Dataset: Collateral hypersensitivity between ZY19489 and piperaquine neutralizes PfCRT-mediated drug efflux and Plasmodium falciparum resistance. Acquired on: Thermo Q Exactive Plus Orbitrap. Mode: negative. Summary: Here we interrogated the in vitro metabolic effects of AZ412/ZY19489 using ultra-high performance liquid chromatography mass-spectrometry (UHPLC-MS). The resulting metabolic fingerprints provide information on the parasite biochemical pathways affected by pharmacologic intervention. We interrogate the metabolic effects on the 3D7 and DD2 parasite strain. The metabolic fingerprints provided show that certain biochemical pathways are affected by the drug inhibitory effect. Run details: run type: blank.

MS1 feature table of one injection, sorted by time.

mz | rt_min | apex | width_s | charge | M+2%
529.423 | 17.38 | 1.6e5 | 7 | 1 | -
303.193 | 17.38 | 8.5e4 | 13 | 1 | -
324.255 | 17.39 | 2.5e5 | 7 | 1 | -
403.282 | 17.39 | 1.4e5 | 5 | - | -
280.138 | 17.39 | 6.4e4 | 6 | 1 | -
342.229 | 17.40 | 3.3e5 | 9 | 1 | -
282.208 | 17.40 | 2.0e5 | 11 | 1 | -
264.138 | 17.40 | 1.7e5 | 8 | 1 | 34
294.170 | 17.40 | 1.4e5 | 8 | 1 | -
362.178 | 17.40 | 9.8e4 | 8 | - | -
388.271 | 17.40 | 9.6e4 | 8 | 1 | -
361.181 | 17.40 | 6.8e4 | 8 | - | -
406.185 | 17.40 | 6.4e4 | 8 | 1 | 22
405.188 | 17.40 | 5.8e4 | 9 | - | -
342.171 | 17.40 | 5.8e4 | 8 | 1 | 36
426.107 | 17.41 | 5.6e4 | 8 | - | -
499.413 | 17.42 | 1.9e5 | 8 | 1 | -
429.370 | 17.43 | 1.3e5 | 13 | 1 | -
351.266 | 17.45 | 1.4e5 | 10 | 1 | -
375.273 | 17.45 | 9.5e4 | 12 | 1 | 32
259.119 | 17.45 | 6.9e4 | 13 | - | -
376.269 | 17.46 | 2.0e5 | 13 | 1 | -
352.248 | 17.46 | 8.0e4 | 14 | 1 | -
332.262 | 17.48 | 2.2e5 | 13 | 1 | 11
390.249 | 17.48 | 6.9e4 | 8 | 1 | -
265.031 | 17.48 | 6.1e4 | 64 | - | -
261.135 | 17.49 | 1.8e5 | 7 | 1 | -
264.034 | 17.49 | 8.9e4 | 67 | - | -
256.120 | 17.53 | 2.6e5 | 7 | 1 | -
258.171 | 17.55 | 1.7e5 | 15 | 1 | -
252.125 | 17.55 | 1.6e5 | 6 | 1 | -
483.418 | 17.55 | 9.4e4 | 6 | 1 | -
267.172 | 17.55 | 5.7e4 | 9 | - | -
357.240 | 17.56 | 1.2e5 | 10 | 1 | -
316.141 | 17.56 | 1.1e5 | 7 | 1 | -
254.104 | 17.56 | 7.2e4 | 7 | - | -
271.240 | 17.62 | 1.8e5 | 10 | 1 | -
334.186 | 17.62 | 1.2e5 | 7 | 1 | -
333.189 | 17.62 | 6.0e4 | 7 | - | -
270.135 | 17.63 | 4.2e5 | 14 | 1 | -
331.261 | 17.63 | 1.1e5 | 10 | - | -
258.135 | 17.65 | 4.3e5 | 8 | 1 | -
385.308 | 17.65 | 2.8e5 | 8 | 1 | -
339.302 | 17.65 | 2.4e5 | 9 | 1 | -
397.308 | 17.65 | 2.0e5 | 26 | 1 | -
364.160 | 17.65 | 5.9e4 | 6 | - | -
359.256 | 17.66 | 2.2e5 | 14 | 1 | -
375.279 | 17.66 | 1.7e5 | 8 | 1 | 33
274.130 | 17.66 | 1.2e5 | 6 | 1 | -
402.298 | 17.66 | 6.5e4 | 8 | 1 | -
332.209 | 17.67 | 1.1e5 | 8 | 1 | -
323.162 | 17.67 | 5.8e4 | 6 | - | -
250.182 | 17.70 | 3.8e5 | 7 | 1 | -
288.146 | 17.70 | 2.8e5 | 7 | 1 | -
289.128 | 17.70 | 1.2e5 | 6 | - | -
269.188 | 17.70 | 1.1e5 | 12 | 1 | -
379.298 | 17.70 | 1.1e5 | 6 | 1 | -
321.183 | 17.70 | 1.1e5 | 7 | 1 | -
277.193 | 17.70 | 8.9e4 | 8 | 1 | -
286.203 | 17.70 | 7.1e4 | 11 | - | -
288.132 | 17.70 | 5.9e4 | 5 | - | -
278.177 | 17.71 | 3.8e5 | 16 | 1 | -
293.140 | 17.71 | 2.8e5 | 7 | 1 | -
338.198 | 17.71 | 2.2e5 | 7 | 1 | -
273.171 | 17.75 | 6.7e4 | 7 | - | -
318.154 | 17.76 | 4.6e5 | 6 | 1 | 4
317.158 | 17.76 | 2.3e5 | 6 | 1 | 25
334.150 | 17.76 | 1.6e5 | 6 | 1 | -
333.153 | 17.76 | 7.7e4 | 6 | - | -
459.307 | 17.76 | 7.1e4 | 7 | 1 | -
441.298 | 17.76 | 6.7e4 | 7 | 1 | -
439.282 | 17.77 | 2.7e5 | 6 | 1 | -
294.133 | 17.77 | 1.0e5 | 6 | - | -
455.277 | 17.78 | 1.1e5 | 5 | 1 | -
422.303 | 17.78 | 9.2e4 | 5 | 1 | -
427.319 | 17.78 | 5.9e4 | 6 | 1 | -
253.156 | 17.79 | 1.2e5 | 8 | 1 | -
328.250 | 17.80 | 8.8e4 | 7 | 1 | -
307.240 | 17.80 | 7.5e4 | 6 | 1 | -
457.402 | 17.81 | 1.3e5 | 10 | 1 | -
356.209 | 17.82 | 2.9e5 | 7 | 1 | -
332.262 | 17.82 | 2.7e5 | 6 | 1 | 7
266.213 | 17.82 | 1.2e5 | 6 | - | -
376.269 | 17.82 | 1.2e5 | 6 | - | -
281.224 | 17.82 | 7.2e4 | 7 | - | -
276.161 | 17.82 | 6.6e4 | 8 | - | -
331.266 | 17.82 | 6.2e4 | 6 | - | -
499.413 | 17.82 | 5.8e4 | 6 | 1 | -
375.273 | 17.82 | 5.8e4 | 6 | - | -
276.029 | 17.83 | 1.8e5 | 2 | - | -
352.248 | 17.83 | 9.5e4 | 6 | 1 | -
256.167 | 17.84 | 6.4e4 | 6 | - | -
338.271 | 17.85 | 3.7e5 | 6 | 1 | -
286.130 | 17.85 | 1.6e5 | 6 | 1 | -
453.443 | 17.85 | 7.3e4 | 6 | 1 | -
333.173 | 17.87 | 1.7e5 | 3 | - | -
282.244 | 17.88 | 3.7e5 | 5 | 1 | -
302.161 | 17.88 | 1.3e5 | 17 | - | -
551.060 | 17.88 | 1.0e5 | 4 | - | -
279.019 | 17.88 | 9.1e4 | 6 | - | -
261.134 | 17.89 | 4.8e5 | 6 | 1 | -
413.302 | 17.89 | 9.2e4 | 8 | - | -
553.057 | 17.89 | 7.7e4 | 4 | - | -
338.022 | 17.89 | 7.6e4 | 6 | - | -
516.158 | 17.89 | 6.8e4 | 5 | - | -
509.287 | 17.90 | 3.6e5 | 4 | 1 | -
282.135 | 17.90 | 3.5e5 | 5 | 1 | -
368.150 | 17.90 | 2.0e5 | 5 | - | -
502.179 | 17.90 | 1.7e5 | 3 | 1 | 33
481.293 | 17.90 | 1.6e5 | 16 | 1 | -
367.154 | 17.90 | 1.4e5 | 5 | - | -
497.287 | 17.90 | 9.5e4 | 5 | - | -
524.161 | 17.90 | 5.6e4 | 3 | - | -
441.334 | 17.91 | 4.8e5 | 6 | 1 | -
385.272 | 17.91 | 2.9e5 | 8 | 1 | -
288.163 | 17.91 | 2.2e5 | 6 | - | -
278.117 | 17.91 | 1.7e5 | 5 | - | -
369.150 | 17.91 | 1.3e5 | 4 | - | -
555.330 | 17.91 | 8.7e4 | 8 | 1 | -
411.161 | 17.91 | 8.0e4 | 4 | - | -
427.282 | 17.91 | 7.3e4 | 8 | - | -
462.298 | 17.91 | 6.2e4 | 5 | - | -
330.177 | 17.92 | 4.2e5 | 9 | 1 | 75
424.092 | 17.92 | 4.2e5 | 7 | 1 | -
404.169 | 17.92 | 3.9e5 | 8 | 1 | -
346.186 | 17.92 | 3.6e5 | 8 | 1 | -
473.324 | 17.92 | 3.4e5 | 8 | 1 | -
400.235 | 17.92 | 3.1e5 | 8 | 1 | -
439.282 | 17.92 | 2.3e5 | 6 | 1 | -
523.339 | 17.92 | 2.2e5 | 7 | 1 | -
322.133 | 17.92 | 2.0e5 | 7 | - | -
399.251 | 17.92 | 1.8e5 | 8 | 1 | -
370.146 | 17.92 | 1.8e5 | 5 | 1 | -
373.181 | 17.92 | 1.7e5 | 6 | - | -
467.277 | 17.92 | 1.6e5 | 6 | 1 | -
345.189 | 17.92 | 1.6e5 | 8 | - | -
511.339 | 17.92 | 1.5e5 | 8 | 1 | -
358.170 | 17.92 | 1.5e5 | 6 | - | -
539.334 | 17.92 | 1.2e5 | 5 | 1 | -
324.122 | 17.92 | 1.2e5 | 7 | - | -
466.329 | 17.92 | 1.1e5 | 5 | 1 | -
553.350 | 17.92 | 1.0e5 | 5 | - | -
507.289 | 17.92 | 9.5e4 | 3 | - | -
567.458 | 17.92 | 8.9e4 | 6 | - | -
513.318 | 17.92 | 8.5e4 | 7 | - | -
541.350 | 17.92 | 8.2e4 | 7 | - | -
262.122 | 17.92 | 8.0e4 | 7 | - | -
486.319 | 17.92 | 8.0e4 | 6 | - | -
429.279 | 17.92 | 7.9e4 | 9 | - | -
302.262 | 17.92 | 7.5e4 | 8 | - | -
485.324 | 17.92 | 6.7e4 | 8 | - | -
366.140 | 17.92 | 6.6e4 | 7 | - | -
335.165 | 17.92 | 6.5e4 | 5 | - | -
451.282 | 17.92 | 6.4e4 | 7 | - | -
425.267 | 17.92 | 6.4e4 | 8 | - | -
418.185 | 17.92 | 6.2e4 | 6 | - | -
415.193 | 17.92 | 6.0e4 | 8 | - | -
510.355 | 17.92 | 5.9e4 | 8 | - | -
416.189 | 17.92 | 5.9e4 | 8 | - | -
521.324 | 17.92 | 5.9e4 | 7 | - | -
402.251 | 17.92 | 5.9e4 | 12 | - | -
527.334 | 17.92 | 5.8e4 | 8 | - | -
450.299 | 17.93 | 2.6e5 | 5 | 1 | -
374.178 | 17.93 | 2.5e5 | 6 | - | -
610.319 | 17.93 | 2.1e5 | 5 | - | -
413.294 | 17.93 | 2.0e5 | 6 | - | -
611.314 | 17.93 | 2.0e5 | 5 | 1 | -
386.256 | 17.93 | 1.8e5 | 8 | 1 | -
509.324 | 17.93 | 1.7e5 | 6 | 1 | -
254.135 | 17.93 | 1.6e5 | 3 | 1 | -
336.161 | 17.93 | 1.5e5 | 5 | 1 | 37
402.177 | 17.93 | 1.5e5 | 6 | - | -
483.308 | 17.93 | 1.5e5 | 6 | 1 | -
459.308 | 17.93 | 1.2e5 | 7 | - | -
484.340 | 17.93 | 1.2e5 | 6 | 1 | -
567.307 | 17.93 | 1.0e5 | 4 | 1 | -
520.292 | 17.93 | 1.0e5 | 5 | - | -
566.311 | 17.93 | 8.7e4 | 4 | - | -
254.133 | 17.93 | 8.4e4 | 5 | - | -
540.366 | 17.93 | 7.8e4 | 7 | 1 | -
512.334 | 17.93 | 7.4e4 | 5 | - | -
524.371 | 17.93 | 7.4e4 | 8 | - | -
609.323 | 17.93 | 7.2e4 | 5 | - | -
446.074 | 17.93 | 6.6e4 | 7 | - | -
417.188 | 17.93 | 6.5e4 | 7 | - | -
580.434 | 17.93 | 6.1e4 | 8 | - | -
550.350 | 17.93 | 6.0e4 | 6 | - | -
470.324 | 17.93 | 5.8e4 | 11 | - | -
413.267 | 17.93 | 5.6e4 | 7 | - | -
527.407 | 17.94 | 2.8e5 | 5 | 1 | -
495.345 | 17.94 | 6.6e4 | 11 | - | -
386.219 | 17.94 | 6.1e4 | 11 | - | -
403.173 | 17.95 | 3.8e5 | 7 | 1 | -
522.355 | 17.95 | 2.0e5 | 6 | 1 | -
290.158 | 17.95 | 2.0e5 | 7 | - | -
467.313 | 17.95 | 1.6e5 | 6 | 1 | -
494.324 | 17.95 | 1.4e5 | 5 | - | -
471.344 | 17.95 | 1.2e5 | 6 | 1 | -
468.345 | 17.95 | 1.2e5 | 6 | 1 | -
334.166 | 17.95 | 9.2e4 | 11 | - | -
724.414 | 17.95 | 7.8e4 | 5 | - | -
362.157 | 17.95 | 7.5e4 | 6 | - | -
256.119 | 17.96 | 3.3e5 | 6 | 1 | -
439.319 | 17.96 | 2.8e5 | 9 | 1 | -
566.455 | 17.96 | 2.7e5 | 6 | - | -
454.329 | 17.96 | 1.0e5 | 8 | 1 | -
483.344 | 17.96 | 7.6e4 | 6 | - | -
423.288 | 17.97 | 3.1e5 | 10 | 1 | -
636.497 | 17.97 | 2.1e5 | 5 | 1 | -
526.387 | 17.97 | 9.8e4 | 7 | 1 | -
495.309 | 17.97 | 8.8e4 | 9 | - | -
437.303 | 17.97 | 6.5e4 | 7 | - | -
294.133 | 17.98 | 1.1e5 | 10 | - | -
307.240 | 17.98 | 9.3e4 | 8 | - | -
257.151 | 17.98 | 9.3e4 | 8 | - | -
441.298 | 17.98 | 7.1e4 | 16 | - | -
326.215 | 17.98 | 5.8e4 | 8 | - | -
471.308 | 17.99 | 1.8e5 | 9 | 1 | -
327.193 | 17.99 | 1.1e5 | 17 | - | -
294.244 | 17.99 | 8.6e4 | 7 | - | -
409.344 | 17.99 | 7.0e4 | 9 | - | -
296.260 | 18.00 | 1.4e5 | 7 | 1 | -
442.207 | 18.01 | 8.2e4 | 5 | - | -
469.365 | 18.02 | 1.7e5 | 8 | - | -
370.223 | 18.02 | 1.1e5 | 8 | - | -
300.219 | 18.02 | 1.1e5 | 7 | - | -
254.104 | 18.02 | 9.4e4 | 5 | - | -
290.198 | 18.02 | 6.7e4 | 13 | - | -
507.345 | 18.03 | 4.3e5 | 6 | 1 | -
275.075 | 18.03 | 1.4e5 | 5 | - | -
306.193 | 18.03 | 1.3e5 | 19 | 1 | -
465.298 | 18.03 | 1.1e5 | 8 | 1 | -
403.297 | 18.03 | 1.1e5 | 7 | 1 | -
497.324 | 18.03 | 1.0e5 | 12 | 1 | -
273.171 | 18.03 | 8.4e4 | 7 | - | -
334.186 | 18.03 | 6.8e4 | 4 | - | -
552.439 | 18.03 | 6.3e4 | 13 | - | -
398.032 | 18.04 | 4.0e5 | 5 | 1 | -
356.281 | 18.04 | 1.0e5 | 7 | - | -
573.413 | 18.04 | 5.7e4 | 5 | - | -
411.217 | 18.04 | 5.6e4 | 14 | - | -
359.256 | 18.05 | 2.1e5 | 25 | - | -
284.151 | 18.05 | 1.9e5 | 19 | - | -
321.154 | 18.05 | 1.6e5 | 6 | - | -
335.147 | 18.05 | 1.4e5 | 6 | - | -
286.130 | 18.05 | 1.4e5 | 6 | - | -
488.288 | 18.05 | 1.3e5 | 4 | 1 | -
276.182 | 18.05 | 9.2e4 | 8 | - | -
316.169 | 18.05 | 7.9e4 | 9 | - | -
412.214 | 18.05 | 7.9e4 | 14 | - | -
432.261 | 18.05 | 7.9e4 | 6 | - | -
334.180 | 18.05 | 7.8e4 | 14 | - | -
301.178 | 18.05 | 7.4e4 | 6 | - | -
262.182 | 18.05 | 6.3e4 | 9 | - | -
443.314 | 18.05 | 6.3e4 | 7 | - | -
361.264 | 18.05 | 6.1e4 | 8 | - | -
491.314 | 18.05 | 6.1e4 | 6 | - | -
384.017 | 18.05 | 5.6e4 | 5 | - | -
318.156 | 18.06 | 7.9e4 | 5 | - | -
320.158 | 18.06 | 7.3e4 | 5 | - | -
264.161 | 18.07 | 3.3e5 | 7 | 1 | -
347.181 | 18.07 | 1.0e5 | 5 | - | -
481.329 | 18.07 | 6.2e4 | 14 | - | -
427.355 | 18.07 | 5.8e4 | 11 | - | -
324.182 | 18.08 | 2.3e5 | 8 | 1 | -
293.115 | 18.09 | 2.0e5 | 6 | 1 | -
271.131 | 18.09 | 1.0e5 | 6 | - | -
509.360 | 18.12 | 2.5e5 | 7 | 1 | -
252.088 | 18.12 | 2.0e5 | 5 | - | -
318.185 | 18.12 | 1.5e5 | 6 | 1 | 34
284.115 | 18.12 | 1.2e5 | 6 | - | -
306.045 | 18.12 | 7.2e4 | 17 | - | -
250.109 | 18.12 | 6.2e4 | 15 | - | -
271.167 | 18.12 | 5.9e4 | 23 | - | -
293.140 | 18.13 | 2.7e5 | 6 | 1 | -
310.239 | 18.13 | 1.5e5 | 7 | 1 | -
300.146 | 18.13 | 1.1e5 | 41 | - | -
283.175 | 18.13 | 1.1e5 | 9 | - | -
267.161 | 18.13 | 5.6e4 | 6 | - | -
345.276 | 18.14 | 1.3e5 | 9 | - | -
300.273 | 18.14 | 6.6e4 | 10 | - | -
449.303 | 18.14 | 6.2e4 | 7 | - | -
273.135 | 18.16 | 6.2e4 | 12 | - | -
299.271 | 18.17 | 3.8e5 | 8 | - | -
282.244 | 18.17 | 3.0e5 | 6 | 1 | -
427.318 | 18.17 | 1.1e5 | 8 | 1 | -
340.250 | 18.17 | 1.0e5 | 7 | 1 | -
343.261 | 18.18 | 5.2e5 | 11 | 1 | -
531.141 | 18.18 | 5.9e4 | 5 | - | -
382.258 | 18.19 | 1.0e5 | 5 | - | -
404.287 | 18.19 | 8.7e4 | 5 | - | -
328.286 | 18.19 | 8.5e4 | 10 | - | -
337.214 | 18.19 | 6.7e4 | 6 | - | -
523.412 | 18.20 | 7.0e4 | 6 | - | -
253.164 | 18.20 | 6.3e4 | 28 | - | -
271.155 | 18.20 | 5.9e4 | 28 | - | -
301.214 | 18.21 | 2.7e5 | 16 | 1 | -
291.172 | 18.21 | 1.0e5 | 8 | - | -
316.177 | 18.22 | 4.1e5 | 7 | 1 | -
567.439 | 18.22 | 7.2e4 | 6 | - | -
326.234 | 18.23 | 2.3e5 | 6 | 1 | -
404.300 | 18.23 | 2.2e5 | 6 | 1 | 17
370.224 | 18.23 | 2.1e5 | 7 | 1 | -
360.240 | 18.23 | 1.8e5 | 15 | - | -
567.475 | 18.23 | 1.6e5 | 5 | 1 | -
527.407 | 18.23 | 1.4e5 | 6 | 1 | -
517.422 | 18.23 | 1.4e5 | 5 | 1 | -
529.423 | 18.23 | 1.2e5 | 6 | 1 | -
254.104 | 18.23 | 1.0e5 | 6 | - | -
460.288 | 18.23 | 7.1e4 | 5 | - | -
459.292 | 18.23 | 6.2e4 | 5 | - | -
595.470 | 18.23 | 5.8e4 | 3 | - | -
315.193 | 18.23 | 5.8e4 | 44 | - | -
557.418 | 18.23 | 5.6e4 | 5 | - | -
443.386 | 18.24 | 2.9e5 | 6 | 1 | -
380.248 | 18.24 | 2.9e5 | 6 | 1 | -
511.412 | 18.24 | 2.5e5 | 6 | 1 | -
591.509 | 18.24 | 2.2e5 | 5 | 1 | -
285.258 | 18.24 | 2.2e5 | 2 | - | -
388.292 | 18.24 | 1.7e5 | 6 | - | -
541.423 | 18.24 | 1.5e5 | 5 | 1 | -
418.277 | 18.24 | 1.4e5 | 5 | - | -
458.349 | 18.24 | 1.1e5 | 6 | - | -
344.281 | 18.24 | 1.0e5 | 8 | - | -
269.151 | 18.24 | 1.0e5 | 8 | - | -
583.470 | 18.24 | 9.8e4 | 9 | 1 | -
350.269 | 18.24 | 9.8e4 | 5 | - | -
417.280 | 18.24 | 9.6e4 | 5 | - | -
403.304 | 18.24 | 9.4e4 | 5 | - | -
462.283 | 18.24 | 9.1e4 | 5 | - | -
584.538 | 18.24 | 9.0e4 | 6 | 1 | -
526.459 | 18.24 | 8.9e4 | 5 | - | -
531.438 | 18.24 | 8.4e4 | 6 | - | -
499.449 | 18.24 | 7.9e4 | 6 | - | -
461.287 | 18.24 | 7.7e4 | 6 | - | -
252.197 | 18.24 | 7.5e4 | 8 | - | -
568.506 | 18.24 | 7.2e4 | 5 | - | -
301.177 | 18.24 | 6.8e4 | 7 | - | -
528.438 | 18.24 | 6.7e4 | 6 | - | -
584.501 | 18.24 | 6.5e4 | 6 | - | -
585.485 | 18.24 | 6.2e4 | 3 | - | -
514.412 | 18.24 | 6.1e4 | 4 | - | -
542.454 | 18.25 | 1.5e5 | 5 | 1 | -
543.438 | 18.25 | 1.3e5 | 5 | 1 | -
581.454 | 18.25 | 9.3e4 | 6 | - | -
482.206 | 18.25 | 7.0e4 | 7 | - | -
624.569 | 18.25 | 6.5e4 | 5 | - | -
533.394 | 18.25 | 6.4e4 | 8 | - | -
399.287 | 18.25 | 5.7e4 | 8 | - | -
317.208 | 18.26 | 2.9e5 | 6 | 1 | -
318.192 | 18.26 | 1.3e5 | 8 | - | -
403.231 | 18.26 | 8.7e4 | 5 | - | -
352.247 | 18.26 | 8.5e4 | 9 | - | -
316.250 | 18.26 | 7.0e4 | 6 | - | -
653.559 | 18.26 | 6.1e4 | 3 | - | -
539.407 | 18.26 | 6.1e4 | 8 | - | -
582.486 | 18.26 | 5.6e4 | 7 | - | -
428.313 | 18.27 | 3.9e5 | 8 | 1 | -
527.443 | 18.27 | 3.1e5 | 4 | 1 | -
404.227 | 18.27 | 1.9e5 | 6 | - | -
284.294 | 18.27 | 1.6e5 | 3 | - | -
508.412 | 18.27 | 1.5e5 | 6 | 1 | -
457.365 | 18.27 | 1.1e5 | 8 | - | -
319.138 | 18.27 | 1.0e5 | 5 | - | -
439.282 | 18.27 | 1.0e5 | 5 | - | -
321.154 | 18.27 | 1.0e5 | 6 | - | -
284.311 | 18.27 | 8.2e4 | 8 | - | -
597.413 | 18.27 | 7.5e4 | 4 | - | -
330.265 | 18.27 | 7.3e4 | 8 | - | -
437.266 | 18.27 | 6.3e4 | 5 | - | -
524.407 | 18.27 | 6.2e4 | 7 | - | -
456.298 | 18.27 | 6.1e4 | 5 | - | -
348.201 | 18.28 | 5.0e5 | 5 | 1 | -
339.182 | 18.28 | 3.4e5 | 5 | 1 | 10
497.433 | 18.28 | 3.3e5 | 8 | 1 | -
541.350 | 18.28 | 3.0e5 | 6 | 1 | -
522.355 | 18.28 | 2.4e5 | 5 | 1 | -
347.205 | 18.28 | 2.3e5 | 6 | - | -
485.288 | 18.28 | 2.2e5 | 5 | 1 | -
257.187 | 18.28 | 2.0e5 | 10 | - | -
485.360 | 18.28 | 1.6e5 | 4 | - | -
541.386 | 18.28 | 1.5e5 | 5 | - | -
399.203 | 18.28 | 1.3e5 | 5 | - | -
284.227 | 18.28 | 1.2e5 | 2 | - | -
553.459 | 18.28 | 1.1e5 | 5 | 1 | -
375.160 | 18.28 | 1.1e5 | 8 | - | -
432.219 | 18.28 | 7.9e4 | 6 | - | -
458.313 | 18.28 | 6.6e4 | 3 | - | -
376.193 | 18.28 | 6.4e4 | 5 | - | -
284.210 | 18.28 | 6.3e4 | 11 | - | -
458.277 | 18.28 | 6.0e4 | 4 | - | -
398.177 | 18.28 | 5.9e4 | 8 | - | -
485.324 | 18.29 | 5.0e5 | 5 | 1 | -
347.168 | 18.29 | 4.8e5 | 8 | 1 | 28
466.329 | 18.29 | 2.8e5 | 5 | 1 | -
376.157 | 18.29 | 1.4e5 | 7 | - | -
255.124 | 18.29 | 1.0e5 | 6 | - | -
314.270 | 18.29 | 7.8e4 | 12 | - | -
259.122 | 18.29 | 7.1e4 | 6 | - | -
420.164 | 18.29 | 6.4e4 | 7 | - | -
